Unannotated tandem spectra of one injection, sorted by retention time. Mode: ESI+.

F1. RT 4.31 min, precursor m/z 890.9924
mz:890.9976 rel:100
mz:215.1350 rel:82
mz:614.3597 rel:75
mz:512.3104 rel:72
mz:613.3525 rel:68
mz:399.2237 rel:57
mz:615.3586 rel:44
mz:595.3438 rel:27
mz:201.1208 rel:23
mz:777.7134 rel:22
mz:860.0740 rel:22
mz:645.8330 rel:21
mz:800.4603 rel:21
mz:401.2267 rel:21
mz:400.2228 rel:20
mz:266.1635 rel:20
mz:696.8889 rel:20
mz:828.1373 rel:20
mz:205.0956 rel:19
mz:486.2549 rel:19
mz:300.1629 rel:19
mz:226.1469 rel:18
mz:761.3054 rel:18
mz:878.5565 rel:18
mz:258.1432 rel:17
mz:692.3871 rel:17
mz:884.9562 rel:17
mz:888.4180 rel:17
mz:881.8085 rel:17
mz:882.4135 rel:17
mz:734.3643 rel:17
mz:822.9080 rel:17
mz:272.1537 rel:16
mz:582.7870 rel:16
mz:820.0204 rel:16

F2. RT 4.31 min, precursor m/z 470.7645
mz:197.1255 rel:100
mz:86.0897 rel:95
mz:215.1168 rel:83
mz:120.0746 rel:77
mz:254.1649 rel:67
mz:401.2230 rel:53
mz:225.1178 rel:51
mz:245.1872 rel:43
mz:420.2437 rel:40
mz:259.1334 rel:37
mz:231.1678 rel:33
mz:116.0676 rel:29
mz:132.0970 rel:29
mz:446.1505 rel:28
mz:328.1909 rel:28
mz:356.1998 rel:28
mz:446.2500 rel:28
mz:255.1832 rel:27
mz:158.0575 rel:27
mz:334.3414 rel:26
mz:132.9187 rel:25
mz:407.9052 rel:25
mz:118.0818 rel:25
mz:353.6787 rel:25
mz:438.2187 rel:24
mz:333.0755 rel:24
mz:97.0684 rel:23
mz:347.1532 rel:23
mz:243.1135 rel:23
mz:384.1914 rel:23
mz:257.0909 rel:22
mz:420.1763 rel:22
mz:216.1261 rel:22
mz:263.1489 rel:22
mz:227.1711 rel:22
mz:352.1308 rel:22

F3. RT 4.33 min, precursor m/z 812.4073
mz:685.3817 rel:100
mz:456.2639 rel:94
mz:159.0904 rel:83
mz:808.9800 rel:80
mz:753.4182 rel:76
mz:684.3969 rel:72
mz:727.3370 rel:68
mz:342.1972 rel:60
mz:559.6277 rel:59
mz:559.3031 rel:58
mz:809.9738 rel:58
mz:726.8336 rel:49
mz:806.1413 rel:48
mz:571.3304 rel:48
mz:663.3788 rel:48
mz:245.1261 rel:46
mz:704.2057 rel:46
mz:768.8823 rel:45
mz:315.1963 rel:43
mz:719.5573 rel:43
mz:647.2539 rel:42
mz:355.1669 rel:42
mz:726.3315 rel:42
mz:810.4973 rel:40
mz:201.1219 rel:40
mz:569.2752 rel:40
mz:798.6396 rel:39
mz:523.7562 rel:39
mz:590.6374 rel:39
mz:409.1410 rel:38
mz:624.3447 rel:37
mz:102.0808 rel:37
mz:524.2770 rel:37
mz:507.2609 rel:37
mz:553.3380 rel:37

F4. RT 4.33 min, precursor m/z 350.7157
mz:160.0388 rel:100
mz:114.0323 rel:49
mz:201.1189 rel:49
mz:106.0592 rel:47
mz:229.1134 rel:16
mz:333.0854 rel:15
mz:201.0605 rel:12
mz:259.0689 rel:11
mz:146.0595 rel:10
mz:101.0659 rel:10
mz:322.1164 rel:9
mz:162.0331 rel:9
mz:213.0603 rel:8
mz:173.0688 rel:7
mz:192.0677 rel:6
mz:187.0550 rel:6
mz:242.1529 rel:6
mz:118.0591 rel:6
mz:143.0630 rel:6
mz:164.0666 rel:6
mz:86.0895 rel:5
mz:189.0668 rel:5
mz:305.0923 rel:5
mz:212.0827 rel:5
mz:231.1660 rel:5
mz:161.0609 rel:5
mz:116.0287 rel:5
mz:87.0194 rel:5
mz:231.1148 rel:5
mz:130.0608 rel:5
mz:199.0517 rel:5
mz:342.2030 rel:4
mz:269.1902 rel:4
mz:183.0509 rel:4
mz:152.1010 rel:4
mz:98.0217 rel:4

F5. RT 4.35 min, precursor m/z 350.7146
mz:160.0388 rel:100
mz:201.1196 rel:61
mz:114.0321 rel:45
mz:106.0611 rel:35
mz:229.1161 rel:18
mz:189.0667 rel:17
mz:86.0928 rel:17
mz:173.0620 rel:14
mz:305.0931 rel:14
mz:118.0817 rel:12
mz:202.1234 rel:11
mz:201.0688 rel:10
mz:146.0553 rel:9
mz:183.1112 rel:9
mz:131.1101 rel:9
mz:343.1994 rel:9
mz:107.0619 rel:9
mz:242.1502 rel:7
mz:157.0677 rel:7
mz:162.0344 rel:6
mz:187.0527 rel:6
mz:259.0732 rel:6
mz:213.0624 rel:6
mz:161.0379 rel:6
mz:142.0310 rel:6
mz:113.1018 rel:5
mz:333.0905 rel:5
mz:324.1941 rel:5
mz:198.1248 rel:5
mz:217.0688 rel:5
mz:218.0244 rel:5
mz:231.1665 rel:5
mz:307.1629 rel:5
mz:101.0651 rel:5
mz:214.1490 rel:4
mz:141.1044 rel:4

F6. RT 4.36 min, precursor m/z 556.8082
mz:556.8076 rel:100
mz:391.1988 rel:44
mz:209.0995 rel:38
mz:129.0968 rel:34
mz:120.0762 rel:33
mz:553.3102 rel:31
mz:524.2361 rel:27
mz:400.2057 rel:22
mz:181.1079 rel:21
mz:527.7955 rel:18
mz:384.2277 rel:18
mz:226.1158 rel:17
mz:185.1265 rel:17
mz:535.7764 rel:17
mz:86.0903 rel:16
mz:240.1307 rel:16
mz:136.0785 rel:15
mz:484.2674 rel:15
mz:245.1820 rel:14
mz:429.1632 rel:14
mz:357.1771 rel:14
mz:159.0881 rel:14
mz:244.1270 rel:13
mz:477.2062 rel:13
mz:421.7228 rel:13
mz:187.1046 rel:13
mz:312.1411 rel:12
mz:524.6862 rel:12
mz:506.2767 rel:12
mz:110.0692 rel:12
mz:183.1080 rel:12
mz:442.7437 rel:12
mz:456.7472 rel:11
mz:270.1415 rel:11
mz:541.2744 rel:11
mz:527.2806 rel:11

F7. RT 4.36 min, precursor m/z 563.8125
mz:223.1526 rel:100
mz:548.2869 rel:71
mz:312.1567 rel:69
mz:173.1259 rel:68
mz:251.1479 rel:59
mz:129.0988 rel:57
mz:398.7020 rel:56
mz:401.2365 rel:55
mz:419.2405 rel:55
mz:86.0934 rel:50
mz:120.0788 rel:48
mz:205.1138 rel:46
mz:549.2848 rel:45
mz:136.0735 rel:42
mz:298.1369 rel:42
mz:215.1366 rel:39
mz:379.2327 rel:38
mz:254.1589 rel:35
mz:302.1657 rel:35
mz:284.1967 rel:34
mz:351.6939 rel:33
mz:132.0956 rel:31
mz:249.1186 rel:31
mz:534.2879 rel:31
mz:407.2243 rel:30
mz:520.2882 rel:30
mz:225.1167 rel:30
mz:110.0645 rel:29
mz:182.0835 rel:29
mz:297.1413 rel:27
mz:409.2302 rel:27
mz:209.0972 rel:27
mz:533.7689 rel:26
mz:118.0792 rel:26
mz:380.2469 rel:24
mz:507.2116 rel:24

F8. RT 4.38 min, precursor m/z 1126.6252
mz:1126.6243 rel:100
mz:274.0916 rel:3
mz:528.1896 rel:3
mz:699.2307 rel:3
mz:954.4789 rel:3
mz:1106.2699 rel:3
mz:1057.4867 rel:2
mz:461.2191 rel:2
mz:922.4753 rel:2
mz:838.4647 rel:2
mz:618.3430 rel:2
mz:311.1692 rel:2
mz:1124.0079 rel:2
mz:922.0084 rel:2
mz:286.1793 rel:2
mz:1063.9679 rel:2
mz:848.9260 rel:2
mz:1125.0090 rel:2
mz:713.4015 rel:2
mz:861.7790 rel:2
mz:956.0225 rel:2
mz:1027.9191 rel:2
mz:204.0872 rel:2
mz:168.0631 rel:2
mz:233.1238 rel:2
mz:432.1873 rel:2
mz:1122.3887 rel:2
mz:834.4273 rel:2
mz:512.1974 rel:2
mz:867.4076 rel:2
mz:338.2152 rel:2
mz:940.5115 rel:2
mz:1032.3955 rel:2
mz:126.0495 rel:2
mz:855.4122 rel:2

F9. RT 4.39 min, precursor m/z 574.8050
mz:574.8057 rel:100
mz:525.2781 rel:13
mz:120.0752 rel:11
mz:341.2602 rel:9
mz:227.1826 rel:9
mz:526.2708 rel:8
mz:566.2916 rel:6
mz:565.8044 rel:6
mz:86.0911 rel:6
mz:213.1578 rel:6
mz:559.8098 rel:6
mz:440.3362 rel:5
mz:568.6916 rel:5
mz:241.1385 rel:5
mz:445.2518 rel:5
mz:462.7615 rel:5
mz:136.0730 rel:5
mz:312.1506 rel:5
mz:351.6992 rel:5
mz:558.3210 rel:4
mz:397.1747 rel:4
mz:408.2389 rel:4
mz:552.2781 rel:4
mz:229.1531 rel:4
mz:537.2473 rel:4
mz:352.2009 rel:4
mz:528.2385 rel:4
mz:573.2700 rel:4
mz:313.1770 rel:4
mz:307.2242 rel:4
mz:356.2178 rel:4
mz:486.7371 rel:4
mz:197.1227 rel:4
mz:293.1584 rel:4
mz:525.7669 rel:4
mz:426.2439 rel:3

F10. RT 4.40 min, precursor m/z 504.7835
mz:173.1244 rel:100
mz:159.1081 rel:67
mz:86.0904 rel:44
mz:187.1021 rel:44
mz:201.1206 rel:37
mz:189.0826 rel:37
mz:288.1548 rel:36
mz:175.1148 rel:35
mz:129.0964 rel:34
mz:338.1818 rel:33
mz:433.7574 rel:31
mz:476.2816 rel:29
mz:466.2829 rel:27
mz:270.1412 rel:24
mz:171.0730 rel:24
mz:261.1590 rel:23
mz:226.1179 rel:23
mz:444.2444 rel:21
mz:185.1573 rel:21
mz:216.1269 rel:21
mz:384.2209 rel:20
mz:110.0650 rel:19
mz:244.1255 rel:19
mz:174.1260 rel:18
mz:384.7246 rel:18
mz:120.0777 rel:18
mz:373.1868 rel:18
mz:233.1626 rel:17
mz:209.0930 rel:17
mz:339.1698 rel:16
mz:136.0704 rel:16
mz:282.1554 rel:16
mz:228.1328 rel:16
mz:161.0866 rel:16
mz:481.2399 rel:14
mz:293.2006 rel:13

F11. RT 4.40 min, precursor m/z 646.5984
mz:646.5976 rel:100
mz:229.1553 rel:32
mz:644.0115 rel:25
mz:159.0863 rel:19
mz:594.3037 rel:18
mz:500.7700 rel:18
mz:227.1728 rel:16
mz:212.0964 rel:16
mz:303.1354 rel:15
mz:367.2393 rel:14
mz:614.5605 rel:14
mz:514.3231 rel:14
mz:245.1315 rel:13
mz:617.8568 rel:13
mz:366.8407 rel:12
mz:145.0721 rel:12
mz:390.7039 rel:12
mz:405.2017 rel:12
mz:446.2372 rel:12
mz:639.3538 rel:12
mz:382.6973 rel:11
mz:440.1591 rel:11
mz:496.2568 rel:11
mz:606.8206 rel:11
mz:423.2311 rel:11
mz:185.1246 rel:11
mz:314.1141 rel:11
mz:519.2669 rel:11
mz:528.3037 rel:11
mz:188.1055 rel:10
mz:270.1828 rel:10
mz:489.7844 rel:10

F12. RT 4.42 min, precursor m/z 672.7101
mz:672.7097 rel:100
mz:654.3547 rel:12
mz:553.3131 rel:6
mz:173.1244 rel:5
mz:244.1269 rel:5
mz:384.2243 rel:4
mz:655.3561 rel:4
mz:591.3105 rel:4
mz:527.7962 rel:4
mz:466.2787 rel:3
mz:515.7817 rel:3
mz:566.3024 rel:3
mz:201.1193 rel:3
mz:484.2805 rel:3
mz:656.3661 rel:3
mz:557.2990 rel:3
mz:666.7090 rel:2
mz:606.0082 rel:2
mz:327.6826 rel:2
mz:620.8448 rel:2
mz:233.1637 rel:2
mz:567.3202 rel:2
mz:129.0986 rel:2
mz:605.6718 rel:2
mz:557.7985 rel:2
mz:316.1508 rel:2
mz:444.2568 rel:2
mz:270.1460 rel:2
mz:467.2746 rel:2
mz:516.2769 rel:2
mz:472.7652 rel:2
mz:666.3759 rel:2
mz:384.7244 rel:2
mz:616.3500 rel:2
mz:174.1270 rel:2
mz:433.7551 rel:1

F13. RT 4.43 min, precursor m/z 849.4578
mz:849.4629 rel:100
mz:574.2863 rel:79
mz:791.4197 rel:17
mz:808.0043 rel:16
mz:815.4814 rel:15
mz:213.1553 rel:14
mz:567.3467 rel:13
mz:229.1551 rel:11
mz:687.3819 rel:11
mz:575.2902 rel:11
mz:784.3746 rel:11
mz:558.2094 rel:10
mz:767.3673 rel:10
mz:725.3903 rel:9
mz:654.2727 rel:9
mz:811.4987 rel:9
mz:790.9815 rel:9
mz:504.2698 rel:8
mz:741.4436 rel:8
mz:829.2286 rel:8
mz:750.3460 rel:8
mz:716.8858 rel:8
mz:120.0751 rel:8
mz:791.9236 rel:8
mz:726.3849 rel:8
mz:467.2868 rel:8
mz:672.3707 rel:7
mz:841.7714 rel:7
mz:816.4724 rel:7
mz:185.1625 rel:7
mz:572.9740 rel:7
mz:671.3028 rel:7
mz:771.3787 rel:7
mz:523.2440 rel:7
mz:845.9321 rel:7
mz:688.4146 rel:7

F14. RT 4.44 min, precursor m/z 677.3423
mz:677.3447 rel:100
mz:349.1506 rel:93
mz:564.3143 rel:52
mz:202.0789 rel:52
mz:120.0767 rel:50
mz:448.2211 rel:30
mz:668.8404 rel:22
mz:331.1383 rel:22
mz:174.0826 rel:21
mz:565.3126 rel:20
mz:577.3066 rel:20
mz:668.3391 rel:19
mz:332.1321 rel:18
mz:321.1636 rel:17
mz:288.1960 rel:17
mz:207.1108 rel:15
mz:417.2391 rel:15
mz:673.7125 rel:14
mz:576.7943 rel:14
mz:611.7937 rel:13
mz:247.1430 rel:12
mz:263.1340 rel:12
mz:219.1441 rel:11
mz:620.8164 rel:10
mz:350.1488 rel:10
mz:675.3922 rel:10
mz:86.0936 rel:9
mz:449.2172 rel:9
mz:660.2651 rel:8
mz:129.0592 rel:8
mz:235.1061 rel:8
mz:675.2888 rel:8
mz:420.2220 rel:8
mz:620.3135 rel:7
mz:314.1094 rel:7
mz:664.5969 rel:7

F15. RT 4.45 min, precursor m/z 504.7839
mz:173.1247 rel:100
mz:129.0984 rel:44
mz:159.1080 rel:35
mz:270.1442 rel:33
mz:201.1203 rel:31
mz:244.1262 rel:26
mz:86.0904 rel:23
mz:226.1150 rel:17
mz:175.1160 rel:17
mz:189.0832 rel:15
mz:233.1620 rel:13
mz:357.1769 rel:12
mz:338.1841 rel:12
mz:476.2829 rel:11
mz:261.1558 rel:11
mz:171.0731 rel:10
mz:116.0651 rel:10
mz:161.0898 rel:10
mz:327.6813 rel:10
mz:444.2414 rel:10
mz:391.1906 rel:10
mz:357.2161 rel:9
mz:120.0770 rel:9
mz:240.1293 rel:9
mz:484.2817 rel:9
mz:187.1047 rel:8
mz:84.0763 rel:8
mz:229.1122 rel:8
mz:213.1593 rel:8
mz:288.1487 rel:7
mz:143.0784 rel:7
mz:466.2788 rel:7
mz:304.1628 rel:7
mz:433.7552 rel:7

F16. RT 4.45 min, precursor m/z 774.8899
mz:774.8848 rel:100
mz:159.0856 rel:9
mz:475.2472 rel:8
mz:568.2824 rel:5
mz:115.0838 rel:5
mz:739.6217 rel:4
mz:739.1241 rel:4
mz:84.0396 rel:4
mz:369.1994 rel:3
mz:739.3568 rel:3
mz:372.2014 rel:3
mz:742.3972 rel:3
mz:147.1050 rel:3
mz:299.1725 rel:3
mz:476.2467 rel:3
mz:568.7762 rel:3
mz:439.7365 rel:3
mz:610.2987 rel:3
mz:120.0766 rel:3
mz:735.1030 rel:3
mz:187.1384 rel:3
mz:497.2488 rel:2
mz:757.3873 rel:2
mz:329.1576 rel:2
mz:143.0787 rel:2
mz:693.9926 rel:2
mz:658.3214 rel:2
mz:673.3492 rel:2
mz:720.3729 rel:2
mz:648.6678 rel:2
mz:745.5480 rel:2
mz:630.5552 rel:2
mz:707.6261 rel:2
mz:750.7892 rel:2

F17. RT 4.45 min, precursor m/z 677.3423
mz:677.3382 rel:100
mz:349.1477 rel:88
mz:202.0775 rel:66
mz:448.2153 rel:60
mz:120.0765 rel:55
mz:564.3175 rel:54
mz:565.3168 rel:39
mz:331.1379 rel:33
mz:174.0807 rel:26
mz:288.2027 rel:25
mz:350.1526 rel:21
mz:668.8348 rel:21
mz:668.3282 rel:20
mz:577.3102 rel:19
mz:449.2157 rel:18
mz:673.7090 rel:17
mz:417.2465 rel:16
mz:611.7929 rel:15
mz:329.1454 rel:13
mz:603.2913 rel:13
mz:344.1574 rel:12
mz:321.1591 rel:12
mz:303.1452 rel:12
mz:332.1474 rel:11
mz:616.3055 rel:11
mz:669.8317 rel:11
mz:503.7742 rel:11
mz:427.2800 rel:10
mz:121.0799 rel:10
mz:674.4097 rel:10
mz:669.3677 rel:10
mz:263.1338 rel:9
mz:201.1207 rel:9
mz:289.2006 rel:9
mz:612.7994 rel:9
mz:670.3279 rel:9

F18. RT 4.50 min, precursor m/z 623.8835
mz:622.0283 rel:100
mz:187.1408 rel:18
mz:215.1359 rel:7
mz:120.0746 rel:4
mz:369.2159 rel:3
mz:286.1369 rel:3
mz:136.0696 rel:3
mz:247.1061 rel:3
mz:302.1691 rel:2
mz:272.1638 rel:2
mz:268.1328 rel:2

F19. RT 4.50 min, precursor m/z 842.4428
mz:842.4408 rel:100
mz:276.1333 rel:12
mz:279.1709 rel:9
mz:229.1525 rel:8
mz:760.3970 rel:7
mz:389.2184 rel:7
mz:759.8994 rel:6
mz:760.9052 rel:6
mz:680.3386 rel:5
mz:840.9098 rel:5
mz:704.8655 rel:4
mz:703.8594 rel:4
mz:834.4336 rel:4
mz:120.0751 rel:4
mz:751.3877 rel:3
mz:840.4601 rel:3
mz:689.8718 rel:3
mz:402.2350 rel:3
mz:723.3849 rel:3
mz:691.5717 rel:3
mz:390.2177 rel:3
mz:704.3536 rel:2
mz:326.1298 rel:2
mz:593.3004 rel:2
mz:681.3558 rel:2
mz:695.3479 rel:2
mz:703.3754 rel:2
mz:290.1819 rel:2
mz:705.3837 rel:2
mz:662.3245 rel:2
mz:835.5676 rel:2
mz:746.9082 rel:2
mz:657.7131 rel:2
mz:757.7281 rel:2
mz:470.3361 rel:2
mz:446.2480 rel:2

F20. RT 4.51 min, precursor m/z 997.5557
mz:997.5574 rel:100
mz:229.1519 rel:8
mz:366.1330 rel:6
mz:903.2195 rel:6
mz:292.1006 rel:5
mz:423.3563 rel:5
mz:765.8950 rel:5
mz:915.4995 rel:5
mz:935.4349 rel:5
mz:150.0509 rel:4
mz:902.3892 rel:4
mz:204.0998 rel:4
mz:914.4585 rel:4
mz:566.3495 rel:4
mz:671.0607 rel:4
mz:393.2131 rel:4
mz:795.9360 rel:4
mz:848.3644 rel:4
mz:938.0859 rel:4
mz:293.0728 rel:4
mz:256.0829 rel:4
mz:943.7198 rel:3
mz:859.4811 rel:3
mz:953.4422 rel:3
mz:666.3454 rel:3
mz:939.3367 rel:3
mz:995.9354 rel:3
mz:99.0367 rel:3
mz:579.2278 rel:3
mz:367.1370 rel:3

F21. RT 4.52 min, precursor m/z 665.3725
mz:173.1251 rel:100
mz:428.2846 rel:44
mz:201.1216 rel:42
mz:591.3480 rel:33
mz:429.2901 rel:14
mz:288.1516 rel:12
mz:174.1292 rel:11
mz:592.3518 rel:9
mz:589.2982 rel:9
mz:588.7988 rel:9
mz:442.2664 rel:9
mz:147.1093 rel:8
mz:282.1799 rel:8
mz:260.1982 rel:8
mz:645.8455 rel:8
mz:136.0737 rel:8
mz:659.0276 rel:7
mz:645.3380 rel:7
mz:488.2501 rel:7
mz:587.3284 rel:7
mz:659.3629 rel:7
mz:169.0939 rel:6
mz:375.1728 rel:6
mz:120.0770 rel:6
mz:263.1049 rel:6
mz:270.1413 rel:5
mz:141.0964 rel:5
mz:660.3665 rel:5
mz:202.1227 rel:5
mz:86.0935 rel:5
mz:665.3739 rel:5
mz:636.3345 rel:4
mz:646.3565 rel:4
mz:199.1792 rel:4
mz:254.1867 rel:4
mz:262.0808 rel:4

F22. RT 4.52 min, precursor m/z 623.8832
mz:622.0294 rel:100
mz:187.1412 rel:43
mz:215.1369 rel:13
mz:302.1678 rel:6
mz:188.1450 rel:5
mz:457.2466 rel:4
mz:157.0927 rel:4
mz:623.8809 rel:4
mz:456.2524 rel:4
mz:295.1407 rel:3
mz:357.1735 rel:3
mz:570.1027 rel:3
mz:339.1714 rel:3
mz:136.0695 rel:3
mz:408.2228 rel:3
mz:129.0981 rel:3
mz:213.1574 rel:3
mz:120.0787 rel:3
mz:226.1567 rel:2
mz:369.2162 rel:2
mz:252.1318 rel:2
mz:247.1119 rel:2
mz:261.1436 rel:2
mz:608.3931 rel:2
mz:411.2993 rel:2
mz:516.0681 rel:2
mz:257.1478 rel:2
mz:286.1442 rel:2
mz:201.1191 rel:2

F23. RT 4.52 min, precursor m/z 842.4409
mz:842.4434 rel:100
mz:389.2147 rel:16
mz:759.8947 rel:16
mz:229.1543 rel:15
mz:276.1319 rel:15
mz:834.4299 rel:10
mz:760.4000 rel:8
mz:839.4340 rel:8
mz:703.8609 rel:7
mz:187.1384 rel:7
mz:405.2238 rel:6
mz:680.3504 rel:6
mz:840.3278 rel:6
mz:195.0991 rel:5
mz:839.4808 rel:5
mz:245.1836 rel:5
mz:840.4258 rel:5
mz:814.8851 rel:5
mz:279.1664 rel:5
mz:764.6745 rel:5
mz:104.0538 rel:4
mz:638.1083 rel:4
mz:231.1208 rel:4
mz:690.0530 rel:4
mz:508.2892 rel:4
mz:704.8474 rel:4
mz:737.3678 rel:4
mz:301.1198 rel:4
mz:824.3142 rel:4
mz:536.2993 rel:4
mz:644.3845 rel:4
mz:265.1230 rel:4
mz:502.7624 rel:4
mz:537.2950 rel:4
mz:344.1435 rel:4
mz:448.7461 rel:4

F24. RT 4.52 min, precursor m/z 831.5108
mz:831.5042 rel:100
mz:229.1525 rel:97
mz:187.1368 rel:42
mz:230.1600 rel:34
mz:828.9208 rel:21
mz:302.1761 rel:20
mz:771.2673 rel:19
mz:759.7984 rel:19
mz:829.7072 rel:17
mz:825.8448 rel:16
mz:215.1328 rel:16
mz:720.3600 rel:16
mz:186.0915 rel:16
mz:829.1682 rel:15
mz:828.3172 rel:15
mz:188.1475 rel:15
mz:786.4257 rel:15
mz:825.5261 rel:15
mz:806.4651 rel:14
mz:559.2914 rel:14
mz:811.4059 rel:14
mz:757.9141 rel:14
mz:826.9957 rel:13
mz:120.0762 rel:13
mz:772.3722 rel:13
mz:811.7291 rel:13
mz:691.3144 rel:13
mz:786.0843 rel:12
mz:431.2577 rel:12
mz:606.3667 rel:12
mz:681.6450 rel:12
mz:829.1161 rel:12
mz:757.0231 rel:11
mz:769.4151 rel:11
mz:828.4639 rel:11
mz:815.9947 rel:11

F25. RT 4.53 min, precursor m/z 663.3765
mz:173.1243 rel:100
mz:201.1216 rel:46
mz:591.3462 rel:33
mz:428.2892 rel:23
mz:442.2674 rel:12
mz:488.2493 rel:11
mz:288.1505 rel:11
mz:136.0729 rel:11
mz:375.1693 rel:10
mz:429.2875 rel:9
mz:120.0738 rel:9
mz:169.0949 rel:9
mz:147.1103 rel:8
mz:263.1299 rel:8
mz:260.1963 rel:8
mz:645.8491 rel:8
mz:659.3536 rel:8
mz:587.3157 rel:7
mz:661.7968 rel:7
mz:509.2786 rel:7
mz:231.1638 rel:6
mz:270.1518 rel:6
mz:174.1246 rel:6
mz:325.1961 rel:6
mz:592.3411 rel:6
mz:588.3223 rel:6
mz:588.7961 rel:5
mz:589.3044 rel:5
mz:540.3021 rel:5
mz:226.1146 rel:5
mz:229.1172 rel:5
mz:636.0346 rel:5
mz:230.1283 rel:5
mz:631.8694 rel:5
mz:645.3437 rel:5
mz:560.2771 rel:5

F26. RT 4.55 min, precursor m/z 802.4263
mz:217.1173 rel:100
mz:705.3868 rel:33
mz:263.1415 rel:26
mz:673.3176 rel:23
mz:605.8342 rel:17
mz:120.0753 rel:17
mz:652.0034 rel:15
mz:344.1466 rel:15
mz:364.1842 rel:14
mz:586.3903 rel:13
mz:417.7164 rel:13
mz:235.1499 rel:13
mz:655.8572 rel:13
mz:86.0894 rel:13
mz:759.3865 rel:13
mz:218.1267 rel:13
mz:737.0990 rel:12
mz:245.0729 rel:12
mz:760.4485 rel:11
mz:799.4043 rel:11
mz:549.7829 rel:11
mz:655.3514 rel:11
mz:418.2138 rel:11
mz:478.2447 rel:10
mz:802.4169 rel:10
mz:173.0875 rel:10
mz:207.1145 rel:10
mz:787.4279 rel:10
mz:159.1085 rel:10
mz:187.1388 rel:10
mz:578.2533 rel:10
mz:800.6141 rel:10
mz:607.9237 rel:10
mz:766.8065 rel:10
mz:764.4118 rel:9
mz:777.8488 rel:9

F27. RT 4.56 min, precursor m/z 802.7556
mz:217.1154 rel:100
mz:245.0795 rel:57
mz:417.7168 rel:34
mz:120.0774 rel:32
mz:499.2491 rel:28
mz:672.8271 rel:27
mz:673.3177 rel:23
mz:655.3654 rel:22
mz:704.8944 rel:22
mz:800.3781 rel:17
mz:754.3582 rel:17
mz:592.3191 rel:16
mz:642.3665 rel:15
mz:263.1351 rel:15
mz:786.4144 rel:15
mz:136.0707 rel:14
mz:265.1563 rel:13
mz:344.1465 rel:13
mz:542.2831 rel:13
mz:450.2440 rel:13
mz:800.9993 rel:13
mz:605.8195 rel:13
mz:243.1278 rel:13
mz:753.8569 rel:13
mz:799.0873 rel:12
mz:655.8610 rel:12
mz:364.1819 rel:12
mz:427.7551 rel:11
mz:201.1191 rel:11
mz:219.1240 rel:11
mz:654.3112 rel:11
mz:753.6937 rel:11
mz:501.0615 rel:11
mz:737.3779 rel:11
mz:732.3671 rel:11
mz:802.7670 rel:11

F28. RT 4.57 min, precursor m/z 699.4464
mz:699.4403 rel:100
mz:586.3575 rel:44
mz:120.0755 rel:27
mz:534.3601 rel:21
mz:211.1453 rel:20
mz:587.3566 rel:17
mz:535.3588 rel:14
mz:421.2934 rel:11
mz:324.2274 rel:10
mz:683.5057 rel:10
mz:171.1065 rel:9
mz:427.7433 rel:9
mz:308.1958 rel:9
mz:539.9860 rel:9
mz:237.1285 rel:8
mz:283.1368 rel:8
mz:692.9164 rel:8
mz:553.5411 rel:8
mz:266.1254 rel:8
mz:229.1911 rel:8
mz:553.3245 rel:8
mz:602.6564 rel:8
mz:235.1139 rel:7
mz:670.4413 rel:7
mz:662.8436 rel:7
mz:422.2747 rel:7
mz:575.0897 rel:7
mz:581.3270 rel:7
mz:506.3758 rel:7
mz:550.2937 rel:7
mz:165.0626 rel:7
mz:126.0473 rel:7
mz:434.6572 rel:7
mz:678.3199 rel:7
mz:101.0668 rel:7
mz:333.1439 rel:7

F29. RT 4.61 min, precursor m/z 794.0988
mz:136.0721 rel:100
mz:701.8737 rel:100
mz:489.2617 rel:98
mz:407.7328 rel:95
mz:645.8434 rel:61
mz:794.1035 rel:59
mz:489.7695 rel:56
mz:657.3293 rel:56
mz:233.1495 rel:54
mz:86.0928 rel:53
mz:490.2691 rel:48
mz:783.9156 rel:46
mz:790.7517 rel:46
mz:645.3422 rel:42
mz:790.8971 rel:42
mz:606.5572 rel:42
mz:408.2350 rel:39
mz:703.3844 rel:39
mz:791.3743 rel:38
mz:342.1761 rel:37
mz:702.3732 rel:35
mz:702.8810 rel:35
mz:726.8563 rel:34
mz:187.1425 rel:33
mz:410.2749 rel:33
mz:643.3268 rel:32
mz:745.7077 rel:32
mz:698.2786 rel:31
mz:783.4094 rel:31
mz:497.7558 rel:29
mz:522.2585 rel:28
mz:533.2855 rel:28
mz:733.3813 rel:28
mz:244.1244 rel:27
mz:589.2886 rel:27
mz:743.3781 rel:26

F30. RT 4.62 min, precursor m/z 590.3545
mz:342.2003 rel:100
mz:442.2647 rel:85
mz:325.1828 rel:53
mz:229.1158 rel:44
mz:201.1231 rel:41
mz:341.2161 rel:39
mz:228.1324 rel:31
mz:212.1004 rel:28
mz:441.2671 rel:27
mz:509.2705 rel:26
mz:200.1323 rel:18
mz:231.1686 rel:17
mz:510.2710 rel:17
mz:537.3370 rel:15
mz:298.1754 rel:14
mz:280.1601 rel:14
mz:541.2482 rel:13
mz:296.1953 rel:12
mz:344.2020 rel:12
mz:439.3021 rel:12
mz:326.1771 rel:11
mz:171.1137 rel:10
mz:390.2005 rel:9
mz:492.2560 rel:9
mz:279.1245 rel:9
mz:371.7295 rel:9
mz:365.2112 rel:9
mz:156.0777 rel:9
mz:440.2723 rel:9
mz:487.5388 rel:9
mz:313.2220 rel:8
mz:297.1907 rel:8
mz:391.7217 rel:8
mz:562.2979 rel:8
mz:511.1666 rel:8
mz:200.9804 rel:8

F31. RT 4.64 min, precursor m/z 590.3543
mz:341.2197 rel:100
mz:342.2064 rel:79
mz:442.2630 rel:73
mz:229.1153 rel:70
mz:441.2687 rel:48
mz:212.0995 rel:44
mz:200.1345 rel:42
mz:228.1302 rel:40
mz:443.2660 rel:29
mz:231.1690 rel:25
mz:201.1180 rel:24
mz:325.1822 rel:24
mz:509.2729 rel:21
mz:425.2412 rel:20
mz:313.2154 rel:20
mz:230.1200 rel:20
mz:298.1707 rel:20
mz:280.1654 rel:19
mz:440.2888 rel:17
mz:343.2056 rel:16
mz:86.0908 rel:16
mz:185.1614 rel:15
mz:118.0838 rel:13
mz:326.1881 rel:13
mz:136.0712 rel:12
mz:464.2459 rel:12
mz:168.0809 rel:11
mz:213.1573 rel:11
mz:492.2626 rel:11
mz:555.3629 rel:11
mz:423.2466 rel:10
mz:327.2000 rel:10
mz:426.2512 rel:10
mz:265.1347 rel:9
mz:311.6867 rel:9
mz:507.2873 rel:9

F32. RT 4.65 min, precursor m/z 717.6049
mz:217.1160 rel:100
mz:564.3113 rel:16
mz:286.1376 rel:15
mz:708.0349 rel:14
mz:199.0992 rel:14
mz:238.1208 rel:14
mz:623.5143 rel:13
mz:504.5348 rel:13
mz:521.7928 rel:12
mz:664.8332 rel:12
mz:241.1397 rel:12
mz:441.2050 rel:12
mz:601.1878 rel:12
mz:700.1762 rel:12
mz:330.1884 rel:11
mz:132.9860 rel:11
mz:672.8480 rel:11
mz:505.3139 rel:11
mz:412.1900 rel:11
mz:677.3986 rel:11
mz:598.3130 rel:11
mz:603.9645 rel:11
mz:84.0380 rel:11
mz:364.1953 rel:11
mz:623.8580 rel:10
mz:632.3439 rel:10
mz:669.4925 rel:10
mz:639.7756 rel:10
mz:101.0570 rel:10
mz:679.7759 rel:10
mz:715.0220 rel:10

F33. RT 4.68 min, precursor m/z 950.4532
mz:950.4526 rel:100
mz:899.4359 rel:9
mz:363.1530 rel:9
mz:919.4346 rel:9
mz:947.7620 rel:8
mz:840.1066 rel:8
mz:700.4140 rel:8
mz:349.1458 rel:8
mz:880.0734 rel:8
mz:941.4365 rel:8
mz:948.4376 rel:7
mz:766.7696 rel:7
mz:769.3685 rel:7
mz:926.4496 rel:7
mz:668.1309 rel:6
mz:658.8065 rel:6
mz:775.3890 rel:6
mz:833.8723 rel:6
mz:842.9209 rel:6
mz:480.1820 rel:6
mz:902.3914 rel:6
mz:920.1179 rel:6
mz:943.1833 rel:6
mz:795.4123 rel:6
mz:929.8594 rel:6
mz:547.2811 rel:5
mz:694.5182 rel:5
mz:703.3637 rel:5
mz:641.3140 rel:5
mz:798.8808 rel:5
mz:946.5251 rel:5
mz:303.1318 rel:5
mz:494.1910 rel:5
mz:308.1505 rel:5
mz:455.1611 rel:5
mz:411.1886 rel:5

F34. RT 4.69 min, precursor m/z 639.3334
mz:229.1527 rel:100
mz:166.0836 rel:16
mz:129.0986 rel:16
mz:86.0898 rel:14
mz:562.9409 rel:14
mz:628.5272 rel:13
mz:598.2909 rel:12
mz:581.7768 rel:12
mz:120.0770 rel:12
mz:637.5602 rel:11
mz:185.1678 rel:11
mz:521.6143 rel:10
mz:601.3117 rel:10
mz:215.1363 rel:10
mz:194.9605 rel:10
mz:261.1573 rel:10
mz:555.2904 rel:9
mz:315.1114 rel:9
mz:521.2924 rel:9
mz:234.1686 rel:9
mz:228.1350 rel:9
mz:181.0621 rel:9
mz:385.0989 rel:9
mz:133.1047 rel:8
mz:244.0912 rel:8
mz:617.5593 rel:8
mz:221.1361 rel:8
mz:113.0741 rel:8
mz:118.0852 rel:8
mz:279.1671 rel:8
mz:579.7853 rel:8
mz:613.3718 rel:8
mz:183.1497 rel:8
mz:332.2219 rel:8
mz:485.7776 rel:8
mz:547.3476 rel:8

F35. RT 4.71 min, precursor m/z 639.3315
mz:229.1519 rel:100
mz:234.1711 rel:17
mz:169.0950 rel:15
mz:534.4872 rel:14
mz:129.0965 rel:13
mz:632.9965 rel:12
mz:622.9146 rel:12
mz:540.9365 rel:11
mz:631.1152 rel:11
mz:500.3019 rel:11
mz:622.9542 rel:11
mz:462.7543 rel:10
mz:398.2293 rel:10
mz:628.0990 rel:10
mz:157.0864 rel:10
mz:370.2003 rel:10
mz:437.0632 rel:10
mz:493.1970 rel:10
mz:632.6505 rel:10
mz:516.7482 rel:10
mz:306.1636 rel:9
mz:405.2042 rel:9
mz:621.2880 rel:9
mz:280.1333 rel:9
mz:448.1967 rel:9
mz:215.2070 rel:9
mz:475.2530 rel:9
mz:132.0952 rel:9
mz:427.3260 rel:9
mz:409.2287 rel:9
mz:439.3004 rel:9
mz:159.0949 rel:9
mz:552.2498 rel:9
mz:583.2318 rel:9
mz:489.7401 rel:9
mz:143.1178 rel:8

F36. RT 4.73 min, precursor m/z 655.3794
mz:359.1723 rel:100
mz:442.2639 rel:89
mz:472.2581 rel:83
mz:571.3247 rel:67
mz:246.0901 rel:50
mz:212.1008 rel:44
mz:458.2401 rel:37
mz:622.3489 rel:36
mz:572.3285 rel:29
mz:440.2843 rel:29
mz:223.1540 rel:27
mz:443.2716 rel:25
mz:251.1459 rel:24
mz:325.1866 rel:21
mz:444.2682 rel:20
mz:360.1753 rel:19
mz:509.2748 rel:19
mz:473.2623 rel:19
mz:425.2336 rel:18
mz:543.3310 rel:15
mz:118.0809 rel:14
mz:554.3078 rel:14
mz:430.2471 rel:13
mz:120.0771 rel:13
mz:326.1878 rel:12
mz:555.3494 rel:12
mz:341.2149 rel:12
mz:424.2585 rel:11
mz:526.3040 rel:11
mz:623.3590 rel:10
mz:231.1743 rel:10
mz:427.2397 rel:10
mz:573.3224 rel:10
mz:224.1550 rel:10
mz:594.3609 rel:9
mz:86.0915 rel:9

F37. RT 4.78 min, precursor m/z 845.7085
mz:834.4214 rel:100
mz:417.7166 rel:66
mz:835.4315 rel:33
mz:418.2169 rel:26
mz:499.2487 rel:26
mz:793.7816 rel:24
mz:607.3066 rel:24
mz:761.0774 rel:24
mz:793.4412 rel:22
mz:173.0880 rel:21
mz:136.0732 rel:18
mz:793.1069 rel:17
mz:760.0855 rel:16
mz:794.0996 rel:16
mz:760.4168 rel:15
mz:656.8514 rel:15
mz:689.6937 rel:12
mz:727.3868 rel:11
mz:286.1733 rel:11
mz:836.4257 rel:10
mz:727.0685 rel:10
mz:760.7610 rel:9
mz:651.6667 rel:9
mz:450.2399 rel:8
mz:499.7384 rel:8
mz:598.8215 rel:8
mz:593.8168 rel:7
mz:652.3394 rel:7
mz:263.1417 rel:7
mz:842.9306 rel:7
mz:737.3723 rel:7
mz:762.5157 rel:7
mz:685.8714 rel:6
mz:483.7931 rel:6
mz:685.3508 rel:6
mz:652.0074 rel:6

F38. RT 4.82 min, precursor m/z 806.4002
mz:806.4029 rel:100
mz:800.8527 rel:20
mz:621.3337 rel:15
mz:711.3045 rel:13
mz:708.0427 rel:13
mz:479.2785 rel:13
mz:404.1803 rel:12
mz:726.5702 rel:12
mz:197.1697 rel:11
mz:333.1835 rel:11
mz:591.2839 rel:11
mz:192.0692 rel:11
mz:166.0833 rel:11
mz:789.4081 rel:11
mz:804.6273 rel:11
mz:735.4219 rel:10
mz:740.8831 rel:10
mz:593.7754 rel:10
mz:312.1891 rel:10
mz:321.2636 rel:10
mz:469.7535 rel:9
mz:740.1707 rel:9
mz:489.2967 rel:9
mz:748.6155 rel:9
mz:279.2288 rel:9
mz:791.7931 rel:9
mz:786.1528 rel:9
mz:215.1443 rel:9
mz:607.2463 rel:9
mz:669.7887 rel:9
mz:665.6962 rel:9
mz:161.1142 rel:9
mz:233.1965 rel:9
mz:691.4363 rel:9
mz:144.0725 rel:9
mz:463.1796 rel:8

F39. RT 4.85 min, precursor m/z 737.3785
mz:737.3786 rel:100
mz:184.0711 rel:24
mz:735.7874 rel:18
mz:312.1880 rel:17
mz:316.1419 rel:16
mz:215.1029 rel:16
mz:86.0923 rel:15
mz:120.0739 rel:15
mz:691.2963 rel:14
mz:233.1645 rel:14
mz:229.2043 rel:14
mz:693.3932 rel:13
mz:542.8065 rel:13
mz:596.1241 rel:12
mz:476.1975 rel:12
mz:710.4256 rel:12
mz:251.1460 rel:12
mz:697.3909 rel:12
mz:730.5375 rel:12
mz:637.2990 rel:12
mz:734.7180 rel:11
mz:728.3748 rel:11
mz:550.7839 rel:11
mz:565.2787 rel:11
mz:580.8693 rel:11
mz:510.3354 rel:11
mz:668.3074 rel:11
mz:219.1358 rel:11
mz:701.3477 rel:11
mz:243.1539 rel:11
mz:270.1451 rel:11
mz:734.0048 rel:11
mz:437.7042 rel:10
mz:514.3376 rel:10

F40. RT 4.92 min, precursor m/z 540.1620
mz:540.1580 rel:100
mz:449.1907 rel:78
mz:412.1544 rel:31
mz:411.1488 rel:25
mz:276.1290 rel:22
mz:307.1104 rel:21
mz:110.0656 rel:21
mz:86.0915 rel:21
mz:395.1579 rel:20
mz:378.1496 rel:20
mz:450.1949 rel:19
mz:160.0419 rel:18
mz:260.0977 rel:16
mz:199.1080 rel:14
mz:275.1224 rel:14
mz:191.0763 rel:13
mz:281.9987 rel:12
mz:253.2479 rel:11
mz:322.1253 rel:11
mz:318.1380 rel:10
mz:519.3025 rel:10
mz:379.1708 rel:10
mz:394.1430 rel:10
mz:450.2390 rel:10
mz:197.0712 rel:10
mz:106.0591 rel:10
mz:268.1585 rel:10
mz:469.9514 rel:10
mz:213.0688 rel:9
mz:348.1380 rel:9
mz:93.0359 rel:9
mz:333.1099 rel:9
mz:233.0749 rel:9
mz:231.0762 rel:9
mz:232.1242 rel:9
mz:345.1533 rel:9

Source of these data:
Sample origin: Homo sapiens
MS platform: maXis
Method: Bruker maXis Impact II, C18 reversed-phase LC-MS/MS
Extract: ethyl acetate and methanol
Material: sputum
Clinical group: cystic fibrosis
Data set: Longitudinal CF Sputum Samples
Tags: Cystic Fibrosis
Accession: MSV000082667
